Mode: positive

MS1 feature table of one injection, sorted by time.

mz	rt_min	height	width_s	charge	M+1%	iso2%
553.570	14.94	8.1e0	4	-	-	-
158.992	14.94	6.4e0	4	-	-	-
550.545	14.95	2.6e1	6	-	-	-
510.499	14.95	2.3e1	7	-	-	-
311.258	14.95	2.0e1	8	-	-	-
544.494	14.95	1.2e1	5	-	-	-
594.601	14.96	3.1e1	6	-	-	-
520.484	14.96	2.2e1	4	-	-	-
100.960	14.96	1.8e1	12	-	-	-
146.983	14.96	1.3e1	5	-	-	-
591.556	14.96	1.2e1	5	-	-	-
641.113	14.96	1.1e1	4	-	-	-
497.495	14.96	9.1e0	5	-	-	-
500.536	14.96	8.1e0	8	-	-	-
161.973	14.96	5.8e0	5	-	-	-
170.098	14.96	5.8e0	5	-	-	-
646.645	14.97	2.1e1	6	-	-	-
572.521	14.97	1.5e1	4	-	-	-
495.472	14.97	1.1e1	6	-	-	-
525.516	14.97	1.1e1	5	-	-	-
539.529	14.97	1.1e1	3	-	-	-
454.431	14.97	7.9e0	5	-	-	-
245.889	14.98	3.9e1	3	-	-	-
590.561	14.98	1.5e1	4	-	-	-
578.179	14.98	1.4e1	6	-	-	-
656.606	14.98	1.2e1	5	-	-	-
492.457	14.98	1.1e1	5	-	-	-
580.589	14.98	2.4e1	5	-	-	-
256.914	14.98	2.0e1	5	-	-	-
498.510	14.98	1.4e1	4	-	-	-
102.510	14.98	9.1e0	4	-	-	-
680.725	14.98	7.1e0	6	-	-	-
448.256	14.99	2.2e1	8	-	-	-
596.623	14.99	2.2e1	5	-	-	-
113.969	14.99	2.0e1	8	-	-	-
182.199	14.99	8.9e0	7	-	-	-
540.202	14.99	8.1e0	5	-	-	-
505.262	15.00	4.3e1	7	-	-	-
496.493	15.00	2.8e1	3	-	-	-
568.580	15.00	2.0e1	6	-	-	-
